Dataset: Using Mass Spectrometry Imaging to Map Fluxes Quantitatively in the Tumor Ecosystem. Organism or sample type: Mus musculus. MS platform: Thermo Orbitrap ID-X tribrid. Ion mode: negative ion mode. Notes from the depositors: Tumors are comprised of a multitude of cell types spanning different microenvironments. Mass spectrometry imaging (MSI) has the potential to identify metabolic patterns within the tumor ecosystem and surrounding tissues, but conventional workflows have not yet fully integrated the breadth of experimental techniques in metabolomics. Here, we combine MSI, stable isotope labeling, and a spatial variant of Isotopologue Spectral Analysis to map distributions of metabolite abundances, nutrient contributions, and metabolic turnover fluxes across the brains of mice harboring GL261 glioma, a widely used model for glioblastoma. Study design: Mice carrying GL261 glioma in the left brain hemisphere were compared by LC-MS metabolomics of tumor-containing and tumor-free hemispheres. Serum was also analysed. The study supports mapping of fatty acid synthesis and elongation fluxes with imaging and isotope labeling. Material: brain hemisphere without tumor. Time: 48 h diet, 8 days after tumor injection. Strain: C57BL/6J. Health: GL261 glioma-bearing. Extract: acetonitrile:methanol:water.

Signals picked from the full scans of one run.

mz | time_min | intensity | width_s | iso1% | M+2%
175.014 | 5.56 | 6.2e3 | 9 | - | -
74.991 | 5.56 | 6.2e3 | 12 | - | -
116.934 | 5.56 | 6.1e3 | 28 | - | -
194.869 | 5.56 | 5.9e3 | 12 | - | -
437.020 | 5.56 | 5.5e3 | 12 | - | -
365.037 | 5.56 | 4.5e3 | 18 | - | -
99.020 | 5.56 | 3.9e3 | 79 | - | -
155.002 | 5.56 | 3.6e3 | 26 | - | -
127.004 | 5.56 | 3.4e3 | 9 | - | -
174.333 | 5.56 | 3.4e3 | 12 | - | -
175.720 | 5.56 | 2.4e3 | 11 | - | -
87.764 | 5.56 | 2.2e3 | 14 | - | -
253.002 | 5.59 | 3.2e4 | 14 | - | -
234.992 | 5.59 | 1.7e4 | 14 | - | -
351.047 | 5.59 | 1.6e4 | 14 | - | -
173.496 | 5.59 | 1.5e4 | 12 | - | -
111.009 | 5.59 | 1.3e4 | 20 | - | -
107.934 | 5.59 | 1.1e4 | 12 | - | -
102.056 | 5.59 | 7.0e3 | 11 | - | -
212.835 | 5.59 | 6.5e3 | 18 | - | -
214.833 | 5.59 | 6.4e3 | 14 | - | -
127.897 | 5.59 | 4.8e3 | 46 | - | -
196.867 | 5.59 | 4.7e3 | 14 | - | -
175.041 | 5.59 | 4.5e3 | 18 | - | -
174.968 | 5.59 | 4.5e3 | 14 | - | -
165.034 | 5.59 | 3.6e3 | 12 | - | -
203.834 | 5.59 | 3.4e3 | 16 | - | -
175.007 | 5.59 | 3.4e3 | 20 | - | -
140.986 | 5.59 | 2.2e3 | 22 | - | -
223.799 | 5.59 | 2.1e3 | 16 | - | -
272.924 | 5.59 | 2.0e3 | 20 | - | -
224.803 | 5.59 | 1.9e3 | 14 | - | -
221.800 | 5.59 | 1.9e3 | 14 | - | -
94.030 | 5.59 | 1.7e3 | 94 | - | -
132.868 | 5.62 | 2.1e4 | 16 | - | -
105.936 | 5.62 | 2.0e4 | 27 | - | -
113.024 | 5.62 | 8.9e3 | 14 | - | -
134.866 | 5.62 | 7.2e3 | 18 | - | -
78.967 | 5.62 | 6.6e3 | 23 | - | -
201.021 | 5.62 | 4.6e3 | 12 | - | -
571.053 | 5.62 | 4.0e3 | 12 | - | -
365.090 | 5.62 | 3.9e3 | 12 | - | -
123.901 | 5.62 | 3.7e3 | 33 | - | -
175.012 | 5.62 | 3.6e3 | 14 | - | -
74.025 | 5.62 | 3.4e3 | 16 | - | -
170.997 | 5.62 | 3.3e3 | 31 | - | -
257.007 | 5.62 | 3.2e3 | 14 | - | -
175.003 | 5.62 | 3.2e3 | 9 | - | -
207.015 | 5.62 | 2.8e3 | 20 | - | -
143.108 | 5.62 | 2.8e3 | 90 | - | -
175.050 | 5.62 | 2.1e3 | 14 | - | -
278.002 | 5.62 | 1.9e3 | 18 | - | -
436.025 | 5.62 | 1.9e3 | 11 | - | -
72.993 | 5.62 | 1.6e3 | 22 | - | -
181.072 | 5.65 | 2.6e4 | 12 | - | -
372.031 | 5.65 | 1.9e4 | 14 | - | -
195.051 | 5.65 | 1.5e4 | 7 | - | -
353.061 | 5.65 | 1.1e4 | 16 | 16 | -
116.928 | 5.65 | 8.0e3 | 9 | - | -
278.999 | 5.65 | 6.7e3 | 22 | - | -
92.022 | 5.65 | 5.8e3 | 7 | - | -
389.014 | 5.65 | 5.5e3 | 14 | - | -
175.080 | 5.65 | 5.3e3 | 9 | - | -
136.863 | 5.65 | 4.1e3 | 20 | - | -
747.088 | 5.65 | 3.4e3 | 14 | - | -
562.143 | 5.65 | 3.2e3 | 12 | - | -
549.073 | 5.65 | 1.7e3 | 12 | - | -
367.052 | 5.68 | 3.2e4 | 22 | 10 | -
385.063 | 5.68 | 2.1e4 | 22 | 11 | -
96.977 | 5.68 | 1.4e4 | 9 | - | -
197.007 | 5.68 | 1.4e4 | 22 | - | -
88.040 | 5.68 | 5.4e3 | 7 | - | -
434.953 | 5.68 | 4.1e3 | 20 | - | -
386.113 | 5.68 | 3.3e3 | 20 | - | -
157.014 | 5.68 | 3.2e3 | 18 | - | -
162.982 | 5.68 | 3.1e3 | 42 | - | -
142.051 | 5.68 | 2.7e3 | 17 | - | -
371.083 | 5.68 | 2.5e3 | 7 | - | -
355.979 | 5.68 | 2.4e3 | 25 | - | -
135.045 | 5.68 | 2.2e3 | 13 | - | -
259.007 | 5.68 | 2.2e3 | 18 | - | -
90.010 | 5.68 | 1.6e3 | 22 | - | -
356.976 | 5.71 | 9.8e3 | 16 | - | -
288.120 | 5.71 | 7.0e3 | 9 | - | -
194.906 | 5.71 | 6.3e3 | 9 | - | -
395.021 | 5.71 | 3.8e3 | 7 | - | -
274.950 | 5.71 | 3.3e3 | 22 | - | -
189.040 | 5.71 | 2.2e3 | 21 | - | -
173.093 | 5.71 | 1.9e3 | 7 | - | -
572.080 | 5.74 | 2.9e4 | 13 | 18 | -
99.926 | 5.74 | 5.3e3 | 9 | - | -
263.071 | 5.74 | 5.0e3 | 11 | - | -
194.939 | 5.74 | 2.7e3 | 6 | - | -
91.030 | 5.74 | 1.8e3 | 19 | - | -
254.015 | 5.77 | 2.8e4 | 11 | 5 | -
71.014 | 5.77 | 4.5e3 | 10 | - | -
78.967 | 5.77 | 3.8e3 | 11 | - | -
285.537 | 5.77 | 3.4e3 | 11 | - | -
96.970 | 5.77 | 3.1e3 | 31 | - | -
97.041 | 5.77 | 1.8e3 | 35 | - | -
195.051 | 5.80 | 3.2e4 | 10 | 6 | -
112.986 | 5.80 | 1.8e4 | 34 | - | -
75.962 | 5.80 | 1.3e4 | 34 | - | -
83.025 | 5.80 | 9.8e3 | 13 | - | -
131.035 | 5.80 | 9.7e3 | 8 | 6 | -
85.030 | 5.80 | 7.9e3 | 19 | - | -
100.986 | 5.80 | 7.2e3 | 10 | - | -
92.022 | 5.80 | 6.1e3 | 10 | - | -
98.025 | 5.80 | 4.9e3 | 8 | - | -
93.019 | 5.80 | 4.5e3 | 26 | - | -
198.954 | 5.80 | 4.5e3 | 10 | - | -
330.980 | 5.80 | 4.3e3 | 22 | - | -
166.957 | 5.80 | 2.9e3 | 10 | - | -
236.005 | 5.80 | 2.7e3 | 13 | - | -
134.973 | 5.80 | 2.6e3 | 8 | - | -
80.975 | 5.80 | 2.6e3 | 22 | - | -
93.035 | 5.80 | 2.1e3 | 11 | - | -
237.062 | 5.80 | 1.9e3 | 11 | - | -
93.001 | 5.84 | 2.6e4 | 21 | - | -
235.954 | 5.84 | 2.4e4 | 10 | - | -
112.052 | 5.84 | 2.1e4 | 27 | - | -
96.977 | 5.84 | 2.1e4 | 13 | - | -
101.024 | 5.84 | 1.9e4 | 17 | - | -
232.925 | 5.84 | 1.6e4 | 10 | - | -
159.030 | 5.84 | 1.2e4 | 11 | - | -
194.940 | 5.84 | 1.1e4 | 8 | - | -
110.985 | 5.84 | 9.5e3 | 6 | - | -
173.957 | 5.84 | 8.7e3 | 10 | 12 | -
155.947 | 5.84 | 7.7e3 | 10 | - | -
239.077 | 5.84 | 7.5e3 | 8 | - | -
94.983 | 5.84 | 7.2e3 | 10 | - | -
77.970 | 5.84 | 7.1e3 | 37 | - | -
336.899 | 5.84 | 6.6e3 | 10 | - | -
157.014 | 5.84 | 6.3e3 | 11 | - | -
156.944 | 5.84 | 6.0e3 | 8 | - | -
292.892 | 5.84 | 5.4e3 | 8 | - | -
174.955 | 5.84 | 4.9e3 | 10 | - | -
276.932 | 5.84 | 4.5e3 | 10 | - | -
144.975 | 5.84 | 3.6e3 | 17 | - | -
149.045 | 5.84 | 3.6e3 | 6 | - | -
234.932 | 5.84 | 3.5e3 | 6 | - | -
313.931 | 5.84 | 3.4e3 | 8 | - | -
146.046 | 5.84 | 3.1e3 | 11 | - | -
132.030 | 5.84 | 3.0e3 | 11 | - | -
241.012 | 5.84 | 2.8e3 | 8 | - | -
234.924 | 5.84 | 2.7e3 | 20 | - | -
145.051 | 5.84 | 2.6e3 | 11 | - | -
199.025 | 5.84 | 2.6e3 | 11 | - | -
169.098 | 5.84 | 2.4e3 | 22 | - | -
148.033 | 5.84 | 2.1e3 | 10 | - | -
414.876 | 5.84 | 1.8e3 | 8 | - | -
95.025 | 5.84 | 1.6e3 | 13 | - | -
160.949 | 5.84 | 1.5e3 | 13 | - | -
193.035 | 5.84 | 1.5e3 | 10 | - | -
118.051 | 5.87 | 1.6e4 | 8 | - | -
383.114 | 5.87 | 1.3e4 | 8 | - | -
99.926 | 5.87 | 1.2e4 | 8 | - | -
195.906 | 5.87 | 7.1e3 | 12 | - | -
302.073 | 5.87 | 7.0e3 | 8 | - | -
272.883 | 5.87 | 6.6e3 | 10 | - | -
117.929 | 5.87 | 4.9e3 | 11 | - | -
179.056 | 5.87 | 4.3e3 | 11 | - | -
188.056 | 5.87 | 3.6e3 | 13 | - | -
149.045 | 5.87 | 3.5e3 | 10 | - | -
267.073 | 5.87 | 3.4e3 | 21 | - | -
115.040 | 5.87 | 3.1e3 | 15 | - | -
192.911 | 5.87 | 2.4e3 | 8 | - | -
168.043 | 5.87 | 2.2e3 | 8 | - | -
266.940 | 5.90 | 1.8e4 | 8 | - | -
79.957 | 5.90 | 1.5e4 | 8 | - | -
231.099 | 5.90 | 1.0e4 | 9 | - | -
364.092 | 5.90 | 6.5e3 | 6 | - | -
257.982 | 5.90 | 6.2e3 | 6 | - | -
147.028 | 5.90 | 5.0e3 | 17 | - | -
351.070 | 5.90 | 4.1e3 | 9 | - | -
74.025 | 5.90 | 3.6e3 | 13 | - | -
326.907 | 5.90 | 3.4e3 | 8 | - | -
300.040 | 5.90 | 2.9e3 | 7 | - | -
287.018 | 5.90 | 2.1e3 | 7 | - | -
273.883 | 5.90 | 1.7e3 | 10 | - | -
96.960 | 5.90 | 1.6e3 | 29 | - | -
93.009 | 5.90 | 1.6e3 | 9 | - | -
188.963 | 5.93 | 1.2e4 | 11 | - | -
164.000 | 5.93 | 4.8e3 | 7 | - | -
106.980 | 5.93 | 4.6e3 | 12 | - | -
335.096 | 5.93 | 3.3e3 | 14 | - | -
217.035 | 5.93 | 2.9e3 | 15 | - | -
170.046 | 5.93 | 1.5e3 | 11 | - | -
282.945 | 5.96 | 1.1e4 | 9 | - | -
210.911 | 5.96 | 1.0e4 | 12 | - | -
518.015 | 5.96 | 3.3e3 | 9 | - | -
264.934 | 5.96 | 2.7e3 | 7 | - | -
222.978 | 5.99 | 2.4e4 | 11 | - | -
196.895 | 5.99 | 1.2e4 | 11 | - | -
347.052 | 5.99 | 8.6e3 | 7 | - | -
190.952 | 5.99 | 4.2e3 | 9 | - | -
202.072 | 5.99 | 1.5e3 | 9 | - | -
134.047 | 6.02 | 1.2e4 | 7 | - | -
486.031 | 6.02 | 1.0e4 | 10 | - | -
145.050 | 6.02 | 4.6e3 | 17 | - | -
